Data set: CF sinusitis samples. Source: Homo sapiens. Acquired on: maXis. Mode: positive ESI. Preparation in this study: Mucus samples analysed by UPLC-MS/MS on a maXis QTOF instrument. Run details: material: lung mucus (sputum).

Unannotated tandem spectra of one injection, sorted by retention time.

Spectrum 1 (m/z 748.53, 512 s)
strong (>30%): 184.07 242.55 364.26 385.28 386.24 386.28
medium (5-30%): 125.00 155.01 185.08 200.96 226.95 398.91 514.01 607.52

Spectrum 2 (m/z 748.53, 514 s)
strong (>30%): 184.07 185.08 364.26 385.28 386.28
medium (5-30%): 115.11 117.07 273.17 320.88 390.86 430.88 522.59 576.87 748.51

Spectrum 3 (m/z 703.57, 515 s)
strong (>30%): 184.08
medium (5-30%): 107.97 123.12 133.08 166.09 186.60 226.95 362.94 421.27 439.23 455.77 489.28 507.28 538.77

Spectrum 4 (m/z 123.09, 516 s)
strong (>30%): 92.06 105.07 106.07 107.07 120.08 121.09
medium (5-30%): 103.06

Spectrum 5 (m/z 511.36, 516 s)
strong (>30%): 511.36
medium (5-30%): 123.04 209.08 212.89 235.13 243.07 272.12 346.87 361.20 371.92 373.16 385.85 412.83 511.44

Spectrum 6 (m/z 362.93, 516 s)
strong (>30%): 149.03 158.96 226.95 230.06 240.07 242.05 268.31 296.15 300.88 302.15 347.17 361.24 363.17 363.25

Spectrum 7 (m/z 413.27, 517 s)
strong (>30%): 162.94 213.17 238.91 252.64 270.65 293.21 296.21 300.89 319.20 321.20 338.22 341.23 359.26 374.27

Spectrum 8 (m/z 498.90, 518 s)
strong (>30%): 157.14 158.97 228.96 270.05 288.88 302.21 322.87 359.25
medium (5-30%): 271.16 297.85 300.89 341.23 362.87 458.86

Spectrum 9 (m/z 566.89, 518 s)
strong (>30%): 158.97 224.92 226.96 285.12 346.92 564.39 565.36
medium (5-30%): 227.96 281.11 320.92 363.90 390.85 431.17 521.28

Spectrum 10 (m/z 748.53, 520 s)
strong (>30%): 184.08 364.26 385.27
medium (5-30%): 113.06 120.09 145.10 165.68 240.49 266.29 270.98 376.26 421.21 467.31 659.40

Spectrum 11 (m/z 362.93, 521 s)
strong (>30%): 158.96 179.98 300.88 301.89 307.12 363.24
medium (5-30%): 159.78 196.98 226.96 240.05 274.92 278.91 310.31 363.17

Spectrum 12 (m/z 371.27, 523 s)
strong (>30%): 107.97 162.95 179.11 180.82 184.07 240.03 252.64 257.14 264.27 350.74 362.26 362.75 369.42 371.26

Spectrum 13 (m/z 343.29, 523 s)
strong (>30%): 162.14 177.02 184.07 185.08 256.26 264.28 265.27
medium (5-30%): 126.22 172.01 209.08 295.92 341.15 341.36 343.15

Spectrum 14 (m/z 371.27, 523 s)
strong (>30%): 109.10 129.06 184.07 241.14 248.16 252.64 253.15 261.65 264.27 320.89 348.97 362.26 362.77 371.17

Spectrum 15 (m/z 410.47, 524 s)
strong (>30%): 264.27 410.48
medium (5-30%): 104.11 138.53 146.98 147.54 162.95 180.95 258.05 261.17 316.88 362.27 362.76 371.26

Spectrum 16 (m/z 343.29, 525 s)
strong (>30%): 125.00 139.01 184.07 264.27 265.28
medium (5-30%): 107.09 162.94 251.25 256.27 265.26 301.21 319.15 341.25 341.30

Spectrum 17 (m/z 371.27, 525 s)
strong (>30%): 107.09 121.10 129.52 137.13 159.07 246.03 252.79 261.14 305.16 362.26 362.76 369.29 371.27 371.59

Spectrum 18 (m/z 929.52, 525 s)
strong (>30%): 725.56 726.56
medium (5-30%): 163.15 213.12 535.86 574.83 659.58 666.49 667.51 724.74 725.90 798.26 881.47 927.70

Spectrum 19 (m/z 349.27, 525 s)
strong (>30%): 125.00 184.07 264.27 349.18
medium (5-30%): 91.05 125.09 162.95 166.07 185.07 186.29 218.89 264.55
weak (<5%): 184.67 295.88

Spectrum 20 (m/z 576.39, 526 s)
strong (>30%): 270.98 576.39
medium (5-30%): 158.97 268.97 289.93 306.91 324.88 333.19 353.27 365.19 400.16 510.78 554.43 573.43

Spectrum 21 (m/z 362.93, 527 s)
strong (>30%): 158.97 226.95 278.90 300.88 302.88 303.16 322.87 327.18 341.25 353.86 363.01 363.17 363.24
medium (5-30%): 223.20

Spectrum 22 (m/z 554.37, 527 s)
strong (>30%): 129.99 277.18 333.19 380.28 554.37
medium (5-30%): 133.08 155.10 265.96 362.87 362.92 369.35 372.25 473.81 551.35

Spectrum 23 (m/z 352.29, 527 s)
strong (>30%): 184.07 264.27
medium (5-30%): 125.00 127.01 127.09 127.15 131.09 183.97 185.08 208.21 265.27 266.28 350.19
weak (<5%): 195.17

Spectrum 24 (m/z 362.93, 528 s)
strong (>30%): 158.96 226.95
medium (5-30%): 150.13 162.94 193.09 284.10 300.88 301.61 301.89 360.36 361.16 363.17 363.23 363.26

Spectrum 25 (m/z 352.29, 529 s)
strong (>30%): 184.08 264.27
medium (5-30%): 125.00 222.91 224.19 265.27
weak (<5%): 145.11 148.07 165.05 177.09 186.08 225.02 283.27 346.21

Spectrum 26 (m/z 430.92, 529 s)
strong (>30%): 90.97 140.96 157.00 157.93 158.97 278.90 300.89 321.20 322.87 343.23 356.35 362.86 391.83 429.31

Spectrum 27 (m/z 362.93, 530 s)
strong (>30%): 158.96 363.25
medium (5-30%): 90.98 174.20 217.05 226.96 278.90 300.88 360.36 361.28 363.20 363.32

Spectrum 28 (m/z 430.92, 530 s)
strong (>30%): 158.97 226.95 300.89 311.31
medium (5-30%): 140.55 140.96 157.00 212.96 248.89 278.87 317.21 337.20 376.17 431.29

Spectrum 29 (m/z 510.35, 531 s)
strong (>30%): 371.27 380.27 510.35
medium (5-30%): 226.95 231.11 249.15 265.27 288.92 306.88 334.90 348.92 390.28 449.79 465.25

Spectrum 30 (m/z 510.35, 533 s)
strong (>30%): 226.95 313.88 342.27 346.80 371.27 371.76 380.28 380.31 398.82 447.79 466.28 480.24 510.34 510.55

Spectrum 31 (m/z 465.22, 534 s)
strong (>30%): 95.09 147.12 158.96 260.90 302.89 321.20 323.26 329.24 330.26 357.22 366.99 379.20 393.22 430.24

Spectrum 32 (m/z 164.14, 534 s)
strong (>30%): 97.99 120.08 133.08 134.10 135.11 136.11 148.07
medium (5-30%): 122.06 134.90 148.11 148.19 149.12 150.12 164.14

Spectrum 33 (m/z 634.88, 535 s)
strong (>30%): 226.95
medium (5-30%): 158.97 184.07 200.95 294.94 329.25 339.14 388.84 390.87 415.87 430.92 450.88 565.40 602.85

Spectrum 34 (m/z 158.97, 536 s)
strong (>30%): 115.06 145.07 146.08

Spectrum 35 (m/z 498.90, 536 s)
strong (>30%): 158.97
medium (5-30%): 150.13 162.94 195.06 208.94 219.14 226.95 300.89 312.35 362.27 370.90 390.86 420.81 496.54

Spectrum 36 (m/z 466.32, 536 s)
strong (>30%): 466.32
medium (5-30%): 140.96 167.10 262.93 291.17 319.19 329.24 333.28 334.94 351.23 362.01 385.28 463.30 466.53

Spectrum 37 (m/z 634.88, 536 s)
strong (>30%): 226.95
medium (5-30%): 158.96 177.00 226.57 277.18 279.12 294.95 392.85 465.38 494.79 500.81 601.83 632.34 633.15

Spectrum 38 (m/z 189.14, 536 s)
strong (>30%): 93.07 121.09 134.10 135.09 147.10 149.12
medium (5-30%): 129.08 144.08 145.09

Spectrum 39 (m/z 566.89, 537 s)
strong (>30%): 158.97 226.95
medium (5-30%): 227.95 228.95 235.13 251.13 294.95 322.85 323.88 344.86 434.91 501.37 542.48 565.27

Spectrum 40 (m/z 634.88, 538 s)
strong (>30%): 226.95 311.31 335.17 434.31 458.86 478.90
medium (5-30%): 158.96 200.96 362.92 534.37 542.50 569.32 606.79 635.13

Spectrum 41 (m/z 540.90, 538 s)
strong (>30%): 200.96
medium (5-30%): 221.18 231.10 268.96 270.98 337.93 358.88 371.28 381.26 406.97 418.84 431.82 498.52 508.79

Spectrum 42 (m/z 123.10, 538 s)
strong (>30%): 106.07 107.07 108.08 121.09 123.10

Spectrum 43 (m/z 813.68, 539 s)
strong (>30%): 184.07
medium (5-30%): 176.10 185.08 208.00 337.28 474.31 606.55 666.47 695.75 725.56 726.55 809.60 810.61 811.61

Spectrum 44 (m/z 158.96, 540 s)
strong (>30%): 115.97 145.08 146.09
medium (5-30%): 59.24

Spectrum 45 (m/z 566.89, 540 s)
strong (>30%): 226.95 390.86
medium (5-30%): 158.97 218.95 227.94 280.12 284.30 294.91 322.87 344.85 424.83 445.36 532.36 533.87

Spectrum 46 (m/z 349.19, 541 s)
strong (>30%): 125.00 184.07 264.27
medium (5-30%): 54.35 135.12 137.14 166.06 184.41 236.24 256.26 264.89 265.28 347.18 349.18

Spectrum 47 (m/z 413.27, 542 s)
strong (>30%): 131.53 162.94 172.95 180.95 189.01 264.26 280.87 282.88 317.18 324.23 363.25 380.28 413.24 413.28

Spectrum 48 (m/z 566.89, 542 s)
strong (>30%): 158.97 226.95
medium (5-30%): 159.97 173.07 200.96 235.13 255.29 323.86 390.77 392.86 426.84 452.83 500.42 543.49

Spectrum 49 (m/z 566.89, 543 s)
strong (>30%): 158.97 173.08 226.95 279.95
medium (5-30%): 227.95 278.89 338.96 362.77 366.91 372.27 418.86 496.83 527.34 564.40

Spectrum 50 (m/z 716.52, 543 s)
strong (>30%): 184.07 575.51 576.51 576.54 716.27
medium (5-30%): 177.17 226.95 265.97 307.99 309.92 446.88 484.88 490.82 491.82

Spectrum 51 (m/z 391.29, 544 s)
strong (>30%): 111.51 138.53 149.02 150.03 162.95 170.55 216.97 236.92 240.03 253.14 265.27 284.87 325.09 371.26

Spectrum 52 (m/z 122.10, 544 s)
strong (>30%): 106.07 107.07 120.08
medium (5-30%): 106.10

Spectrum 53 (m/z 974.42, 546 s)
strong (>30%): 643.29 644.30 971.57
medium (5-30%): 352.90 353.21 355.28 650.68 661.29 679.77 702.87 816.54 883.13 889.23 889.65

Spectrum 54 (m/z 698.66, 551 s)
strong (>30%): 184.07 360.32 361.33
medium (5-30%): 158.97 225.92 226.95 294.94 310.93 359.17 362.93 363.29 444.87 447.60 536.80

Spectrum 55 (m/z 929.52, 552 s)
strong (>30%): 106.95 226.95 545.83 594.17 635.27 655.81 702.86 710.78 725.56 726.57 727.56 791.23 830.16 929.23

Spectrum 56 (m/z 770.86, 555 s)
strong (>30%): 184.07 226.96 362.93 413.27 430.91
medium (5-30%): 164.01 294.93 363.93 364.95 432.94 522.83 768.49 768.50 770.62

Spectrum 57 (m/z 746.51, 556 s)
strong (>30%): 164.01 184.07 361.28 463.22 703.47 704.48 746.52
medium (5-30%): 146.00 213.14 226.96 399.23 583.51 601.52 602.53

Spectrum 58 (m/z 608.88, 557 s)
strong (>30%): 158.97 197.13 200.95 226.95 249.17 270.98 323.18 330.90 336.93 384.81 523.26 546.78 605.39 605.43

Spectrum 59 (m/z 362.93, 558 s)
strong (>30%): 158.96 176.97 363.25
medium (5-30%): 125.06 159.97 210.15 214.15 226.96 242.04 282.87 302.16 361.23 363.20
weak (<5%): 185.46

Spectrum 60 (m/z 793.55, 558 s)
strong (>30%): 135.01 147.10 158.96 184.07 224.11 226.95 476.42 605.55 638.47 666.49 722.38 725.56 726.56 793.57

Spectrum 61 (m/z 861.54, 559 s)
strong (>30%): 226.95 369.24 522.61 567.23 588.82 666.50 667.49 670.33 682.59 686.81 722.56 725.56 726.55 792.59

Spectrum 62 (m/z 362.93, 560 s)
strong (>30%): 90.97 158.96
medium (5-30%): 91.03 229.08 268.30 300.88 344.23 363.16 363.25

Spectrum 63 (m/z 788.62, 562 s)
strong (>30%): 184.07
medium (5-30%): 146.98 148.94 226.95 267.26 353.26 380.92 522.59 524.41 605.56 606.56 648.77 698.79 788.62

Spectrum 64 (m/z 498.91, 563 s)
strong (>30%): 158.96 226.95
medium (5-30%): 90.98 110.78 170.13 177.08 228.96 243.94 293.15 320.91 323.87 370.07 496.84 497.21

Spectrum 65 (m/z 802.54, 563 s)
strong (>30%): 184.07 802.54
medium (5-30%): 150.12 158.97 185.08 279.09 413.30 441.30 472.90 619.47 620.47 743.47 799.56 802.40

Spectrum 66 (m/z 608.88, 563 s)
strong (>30%): 200.95 226.95 228.95 271.13 275.18 336.93 404.91 472.91 488.76
medium (5-30%): 181.95 338.97 412.84 537.64 608.59

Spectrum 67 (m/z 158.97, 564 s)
strong (>30%): 145.08 146.09

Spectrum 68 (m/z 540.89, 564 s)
strong (>30%): 200.95 251.14
medium (5-30%): 140.97 158.97 203.07 224.24 226.96 239.11 269.08 270.97 284.31 340.22 398.91 538.58

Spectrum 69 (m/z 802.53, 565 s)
strong (>30%): 184.07 743.47 802.54
medium (5-30%): 158.97 258.91 283.17 323.14 510.91 589.79 616.49 619.30 627.75 744.46 796.62

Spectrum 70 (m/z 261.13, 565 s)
strong (>30%): 175.07 246.14 261.13
medium (5-30%): 188.07 188.12 190.33

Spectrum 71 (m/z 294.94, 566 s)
strong (>30%): 158.10 158.96 266.18 278.15 281.12 295.28

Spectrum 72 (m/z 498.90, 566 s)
strong (>30%): 158.96 226.95 322.86
medium (5-30%): 90.98 159.97 160.97 229.96 242.07 278.15 300.90 322.23 422.31 454.41 496.80

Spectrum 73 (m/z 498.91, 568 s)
strong (>30%): 158.97 226.95 322.86
medium (5-30%): 90.98 160.98 173.09 235.13 287.09 289.13 330.89 345.84 385.88 422.28 435.83

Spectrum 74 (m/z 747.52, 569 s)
strong (>30%): 164.01 184.07 200.95 361.28 387.29 605.49 703.47 704.49 747.50
medium (5-30%): 131.09 201.16 265.18 336.93 610.53

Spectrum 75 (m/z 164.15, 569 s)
strong (>30%): 120.08 134.10 135.10
medium (5-30%): 74.13 91.05 100.54 119.07 133.09 136.11 136.22 146.10 148.11 162.13 164.14

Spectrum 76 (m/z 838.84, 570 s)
strong (>30%): 158.96 175.96 208.00 226.96 265.98 294.95 334.85 362.93 430.92 566.89 702.91 724.69 768.50 776.60

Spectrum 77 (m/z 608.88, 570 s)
strong (>30%): 200.95 336.93
medium (5-30%): 135.00 197.98 226.96 227.95 249.16 270.98 277.17 378.92 390.87 502.80 520.84 584.77

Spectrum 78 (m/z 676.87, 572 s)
strong (>30%): 200.95 226.95 312.26 336.93 409.17
medium (5-30%): 135.00 262.92 265.96 270.97 279.26 398.89 432.85 447.18 494.81

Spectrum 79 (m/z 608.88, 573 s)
strong (>30%): 200.95 226.95 340.93
medium (5-30%): 90.98 147.10 192.56 250.97 268.95 300.88 336.92 486.25 492.54 571.36 606.90

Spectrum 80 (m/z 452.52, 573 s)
strong (>30%): 452.52
medium (5-30%): 140.96 200.95 200.99 207.10 232.93 237.00 240.92 241.08 385.19 413.26 414.30 450.26 452.61

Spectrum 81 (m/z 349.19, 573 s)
strong (>30%): 349.18
medium (5-30%): 164.94 179.04 184.42 184.63 186.08 195.43 256.26 283.15 335.09 339.36 349.49
weak (<5%): 246.33

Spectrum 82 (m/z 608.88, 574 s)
strong (>30%): 200.95
medium (5-30%): 226.96 249.11 265.96 268.97 270.97 298.92 311.30 336.93 361.16 534.85 574.89 576.34 605.39

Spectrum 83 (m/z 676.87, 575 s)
strong (>30%): 184.08 200.95 217.12 265.96 270.98 271.98 333.96 336.93 545.44
medium (5-30%): 135.01 228.96 312.26 390.86 404.93

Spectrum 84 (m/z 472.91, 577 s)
strong (>30%): 129.99 135.01 137.06 164.93 200.95 226.96 372.88 398.87 405.32 444.80 470.24 471.32
medium (5-30%): 240.92 442.83

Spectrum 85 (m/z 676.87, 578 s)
strong (>30%): 184.07 218.92 227.96 266.96 268.96 270.98 311.26 336.93 337.93 404.92 422.91 472.92 540.90 584.28

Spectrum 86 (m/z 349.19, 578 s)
strong (>30%): 125.13 164.12 226.05 264.90 284.88 291.15 349.19
medium (5-30%): 235.04 237.11 264.28 276.09 349.48
weak (<5%): 97.84

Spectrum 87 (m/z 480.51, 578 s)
strong (>30%): 480.51
medium (5-30%): 123.04 128.95 135.01 158.97 178.98 189.02 230.34 237.89 241.93 263.12 327.17 478.33 480.74

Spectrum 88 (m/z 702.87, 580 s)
strong (>30%): 184.08 226.95
medium (5-30%): 90.98 125.00 158.97 185.08 200.96 264.28 294.94 359.31 362.92 364.86 698.99
weak (<5%): 262.20

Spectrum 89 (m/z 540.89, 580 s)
strong (>30%): 200.95
medium (5-30%): 129.99 135.00 158.56 158.96 249.91 265.97 273.31 338.85 340.88 480.82 498.79 538.61 539.39

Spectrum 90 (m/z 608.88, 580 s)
strong (>30%): 200.96 336.93
medium (5-30%): 197.98 249.15 266.97 268.94 270.98 366.91 407.85 420.87 439.20 535.44 577.30 605.48

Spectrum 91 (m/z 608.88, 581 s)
strong (>30%): 158.97 200.96 201.96 202.97 226.96 270.97 308.91 336.93 337.93 404.91 472.90 542.79
medium (5-30%): 163.08 573.84
